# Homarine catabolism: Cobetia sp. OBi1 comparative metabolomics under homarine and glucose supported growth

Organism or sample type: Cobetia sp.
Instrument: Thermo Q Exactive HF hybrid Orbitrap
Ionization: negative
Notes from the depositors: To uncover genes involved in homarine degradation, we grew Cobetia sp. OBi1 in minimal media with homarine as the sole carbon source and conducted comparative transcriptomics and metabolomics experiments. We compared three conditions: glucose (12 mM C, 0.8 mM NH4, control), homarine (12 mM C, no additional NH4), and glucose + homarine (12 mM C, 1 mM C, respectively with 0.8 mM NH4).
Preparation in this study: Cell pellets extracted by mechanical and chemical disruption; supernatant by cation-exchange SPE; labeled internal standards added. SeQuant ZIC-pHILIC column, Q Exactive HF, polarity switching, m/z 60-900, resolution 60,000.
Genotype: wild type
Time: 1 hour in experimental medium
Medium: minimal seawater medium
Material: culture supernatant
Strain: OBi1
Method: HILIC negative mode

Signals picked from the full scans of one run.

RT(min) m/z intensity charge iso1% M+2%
20.24 151.070 6.5e4 - - -
20.24 215.094 6.5e4 - - -
20.24 159.011 6.0e4 - - -
20.24 158.055 5.7e4 - - -
20.26 61.001 2.8e5 - - -
20.27 125.071 6.0e4 - - -
20.31 154.972 5.6e4 - - -
20.34 178.073 6.3e4 - - -
20.34 152.983 5.2e4 - - -
20.35 230.069 6.2e4 - - -
20.35 224.930 6.0e4 - - -
20.35 137.071 5.9e4 - - -
20.35 152.035 5.5e4 - - -
20.37 180.041 5.8e4 - - -
20.40 75.994 5.8e4 - - -
20.40 93.017 5.7e4 - - -
20.40 144.975 5.6e4 - - -
20.42 115.003 5.3e4 - - -
20.43 276.902 7.7e4 - - -
20.45 200.957 7.7e4 - - -
20.45 152.983 5.2e4 - - -
20.48 148.113 8.4e4 - - -
20.49 227.565 8.6e4 - - -
20.51 189.042 8.9e4 - - -
20.51 230.069 8.8e4 - - -
20.51 226.074 8.7e4 - - -
20.51 132.039 7.0e4 - - -
20.51 212.018 7.0e4 - - -
20.51 293.177 6.7e4 - - -
20.51 294.904 6.5e4 - - -
20.51 284.269 6.4e4 - - -
20.51 108.032 6.0e4 - - -
20.51 190.081 6.0e4 - - -
20.51 180.041 5.9e4 - - -
20.51 163.070 5.2e4 - - -
20.53 159.011 6.5e4 - - -
20.53 82.960 6.5e4 - - -
20.53 157.086 5.5e4 - - -
20.54 93.019 8.1e4 - - -
20.54 118.004 8.0e4 - - -
20.54 108.045 7.1e4 - - -
20.54 187.074 7.0e4 - - -
20.54 170.047 6.9e4 - - -
20.54 172.071 6.8e4 - - -
20.54 188.083 6.4e4 - - -
20.54 158.055 5.9e4 - - -
20.54 258.100 5.6e4 - - -
20.54 61.017 5.6e4 - - -
20.54 124.040 5.4e4 - - -
20.56 119.035 7.4e4 - - -
20.57 141.001 2.0e5 - - -
20.57 117.020 1.3e5 - - -
20.57 192.078 9.5e4 - - -
20.57 217.084 7.4e4 - - -
20.57 224.095 5.5e4 - - -
20.59 214.081 3.1e5 - - -
20.59 92.050 2.7e5 - - -
20.59 135.039 6.9e4 - - -
20.59 134.985 5.3e4 - - -
20.62 190.062 8.8e4 - - -
20.62 147.056 8.5e4 - - -
20.62 126.019 6.5e4 - - -
20.62 176.065 5.8e4 - - -
20.64 214.081 3.1e5 - - -
20.64 141.066 1.0e5 - - -
20.64 93.045 6.2e4 - - -
20.65 115.050 8.6e4 - - -
20.65 215.094 7.8e4 - - -
20.65 234.100 7.4e4 - - -
20.65 110.037 5.9e4 - - -
20.68 99.055 7.0e4 - - -
20.70 97.003 8.0e4 - - -
20.70 121.059 7.0e4 - - -
20.70 153.030 6.2e4 - - -
20.71 283.638 6.7e4 - - -
20.71 115.003 5.9e4 - - -
20.71 227.560 5.8e4 - - -
20.71 61.009 5.3e4 - - -
20.71 284.269 5.2e4 - - -
20.73 95.060 5.9e4 - - -
20.75 176.941 6.1e4 - - -
20.75 214.933 5.5e4 - - -
20.79 76.003 2.0e5 - - -
20.81 61.036 7.7e4 - - -
20.84 293.177 5.8e4 - - -
20.85 234.100 5.4e4 - - -
20.85 103.039 5.2e4 - - -
20.87 113.023 7.3e4 - - -
20.87 159.011 6.6e4 - - -
20.87 61.017 6.6e4 - - -
20.87 376.861 6.1e4 - - -
20.89 115.050 8.2e4 - - -
20.89 414.847 5.3e4 - - -
20.89 75.994 5.2e4 - - -
20.90 152.035 7.9e4 - - -
20.90 178.073 6.8e4 - - -
20.92 246.100 7.8e4 - - -
20.92 226.074 7.5e4 - - -
20.92 230.069 7.2e4 - - -
20.92 164.057 6.3e4 - - -
